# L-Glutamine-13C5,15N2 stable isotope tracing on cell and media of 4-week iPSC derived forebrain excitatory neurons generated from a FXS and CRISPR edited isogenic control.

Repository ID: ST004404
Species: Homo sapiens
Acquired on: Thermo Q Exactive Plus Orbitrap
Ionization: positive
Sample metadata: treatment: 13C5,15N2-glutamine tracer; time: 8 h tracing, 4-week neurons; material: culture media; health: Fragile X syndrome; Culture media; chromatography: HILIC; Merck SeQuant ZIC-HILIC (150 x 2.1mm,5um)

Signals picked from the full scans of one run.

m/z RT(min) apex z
127.056 3.43 1.7e5 -
286.311 3.43 5.7e4 -
274.910 3.43 4.7e4 -
238.180 3.43 4.1e4 -
149.096 3.43 3.7e4 -
244.154 3.45 1.2e5 -
212.033 3.45 9.0e4 -
273.070 3.45 5.5e4 -
133.064 3.45 5.1e4 -
195.113 3.45 4.5e4 -
140.038 3.45 3.7e4 -
166.975 3.48 6.4e4 -
223.169 3.48 5.0e4 -
104.037 3.48 4.9e4 -
560.470 3.48 4.4e4 -
256.264 3.48 3.7e4 -
139.050 3.50 2.1e5 -
153.091 3.50 4.2e4 -
245.101 3.50 4.0e4 -
173.129 3.50 3.7e4 -
237.164 3.50 3.5e4 -
121.040 3.52 2.4e5 -
320.295 3.52 4.8e4 -
221.074 3.52 4.0e4 -
252.109 3.55 1.2e5 -
133.097 3.55 5.4e4 -
85.029 3.55 3.5e4 -
213.160 3.57 7.5e4 -
168.946 3.57 6.7e4 -
191.029 3.57 5.9e4 -
269.211 3.57 5.8e4 -
150.092 3.57 4.9e4 -
156.175 3.57 4.3e4 -
164.107 3.57 3.7e4 -
176.092 3.60 1.1e5 -
198.149 3.60 6.3e4 -
297.242 3.60 3.6e4 -
133.086 3.60 3.4e4 -
134.081 3.62 3.4e5 -
146.027 3.62 1.4e5 -
142.948 3.62 3.4e4 -
170.081 3.64 5.7e5 1
266.080 3.64 7.1e4 -
81.071 3.64 6.1e4 -
110.097 3.64 4.5e4 -
311.269 3.64 4.3e4 -
88.051 3.64 3.5e4 -
226.119 3.67 2.4e5 -
112.040 3.67 5.6e4 -
113.083 3.67 4.2e4 -
142.159 3.69 1.1e5 -
206.067 3.69 6.1e4 -
137.065 3.69 4.6e4 -
204.124 3.69 4.3e4 -
178.036 3.69 4.1e4 -
169.109 3.69 3.9e4 -
140.038 3.69 3.7e4 -
84.064 3.71 6.8e4 -
296.052 3.71 4.8e4 -
680.479 3.71 4.6e4 -
140.082 3.74 5.2e5 -
122.060 3.74 1.3e5 -
160.902 3.74 6.3e4 -
208.002 3.74 5.6e4 -
173.092 3.74 4.9e4 -
168.102 3.74 4.7e4 -
113.071 3.76 4.5e5 -
143.154 3.76 3.3e5 -
144.928 3.76 3.0e5 -
94.066 3.76 1.4e5 -
78.956 3.76 4.8e4 -
236.165 3.76 4.6e4 -
286.238 3.76 4.4e4 -
245.101 3.76 4.1e4 -
153.077 3.79 1.1e5 -
214.108 3.81 5.5e4 -
436.342 3.81 5.3e4 -
244.264 3.81 5.2e4 -
186.076 3.81 5.0e4 -
130.098 3.81 4.9e4 -
209.060 3.81 4.6e4 -
166.975 3.81 4.5e4 -
159.100 3.81 4.4e4 -
183.113 3.81 4.0e4 -
290.269 3.81 3.9e4 -
95.061 3.83 5.4e5 -
167.082 3.83 1.5e5 -
191.093 3.83 9.4e4 -
74.072 3.83 5.7e4 -
100.087 3.83 5.4e4 -
236.073 3.83 4.9e4 -
195.113 3.83 4.1e4 -
229.119 3.83 3.4e4 -
123.067 3.86 1.6e5 -
215.158 3.86 4.8e4 -
197.104 3.86 4.7e4 -
162.055 3.86 4.0e4 -
233.158 3.88 3.8e5 -
155.107 3.88 5.8e4 -
212.165 3.88 5.0e4 -
532.439 3.88 3.9e4 -
234.161 3.91 2.2e5 -
162.076 3.93 4.5e4 -
135.055 3.93 4.4e4 -
296.052 3.93 4.0e4 -
124.041 3.93 3.7e4 -
175.098 3.95 2.0e5 -
156.991 3.95 5.1e4 -
245.150 3.95 5.1e4 -
260.258 3.95 5.0e4 -
181.109 3.98 1.7e5 -
142.061 3.98 6.6e4 -
239.128 3.98 5.0e4 -
314.269 3.98 4.6e4 -
261.121 3.98 4.3e4 -
122.072 4.00 7.2e5 -
128.082 4.00 1.8e5 -
269.107 4.00 1.4e5 -
193.109 4.00 1.1e5 -
304.074 4.00 8.8e4 -
154.123 4.00 8.7e4 -
127.123 4.00 7.9e4 -
140.071 4.00 7.8e4 -
178.109 4.00 7.3e4 -
111.075 4.00 6.9e4 -
154.061 4.00 5.7e4 -
216.160 4.00 4.6e4 -
102.092 4.03 5.1e5 -
72.045 4.03 8.4e4 -
226.180 4.03 6.3e4 -
167.118 4.03 4.8e4 -
218.103 4.03 4.7e4 -
268.212 4.03 4.2e4 -
102.067 4.05 1.2e5 -
178.098 4.05 8.5e4 -
189.114 4.05 7.1e4 -
133.080 4.05 4.6e4 -
178.036 4.05 3.6e4 -
172.170 4.07 7.6e4 -
191.049 4.07 5.4e4 -
139.062 4.07 5.4e4 -
136.112 4.07 4.9e4 -
133.076 4.07 4.6e4 -
170.129 4.07 4.0e4 -
154.098 4.10 2.6e5 -
177.114 4.10 1.3e5 -
135.067 4.10 1.1e5 -
154.990 4.10 7.7e4 -
331.129 4.10 6.9e4 -
209.103 4.10 6.3e4 -
173.129 4.10 5.6e4 -
137.090 4.10 5.2e4 -
85.077 4.12 4.0e5 -
166.098 4.12 1.8e5 -
269.100 4.12 7.5e4 -
116.082 4.12 7.4e4 -
192.138 4.12 4.1e4 -
134.027 4.15 6.6e5 -
150.103 4.15 2.0e5 -
179.093 4.15 1.6e5 -
335.106 4.15 1.6e5 -
161.082 4.15 8.1e4 -
204.124 4.15 5.6e4 -
195.088 4.15 5.4e4 -
370.046 4.15 5.0e4 -
195.138 4.15 4.9e4 -
311.269 4.15 4.3e4 -
124.087 4.17 7.1e5 -
137.082 4.17 3.6e5 -
180.102 4.17 3.4e5 -
163.098 4.17 2.8e5 -
138.103 4.17 1.8e5 -
134.071 4.17 1.6e5 -
84.056 4.17 1.3e5 -
96.056 4.17 1.1e5 -
144.077 4.17 9.0e4 -
138.034 4.17 6.2e4 -
165.102 4.17 6.1e4 -
187.098 4.17 6.1e4 -
127.062 4.17 4.9e4 -
196.170 4.17 3.7e4 -
99.056 4.19 4.8e5 -
136.087 4.19 4.6e5 -
111.056 4.19 4.2e5 -
149.082 4.19 2.6e5 -
87.056 4.19 2.0e5 -
108.056 4.19 1.3e5 -
286.064 4.19 7.6e4 -
121.076 4.19 7.5e4 -
112.040 4.19 6.0e4 -
309.227 4.19 5.5e4 -
982.274 4.19 4.3e4 -
101.071 4.22 5.0e5 -
109.076 4.22 2.7e5 -
138.066 4.22 2.4e5 -
100.051 4.22 2.2e5 -
168.113 4.22 1.3e5 -
85.040 4.22 1.1e5 -
149.092 4.22 9.7e4 -
162.103 4.22 7.4e4 -
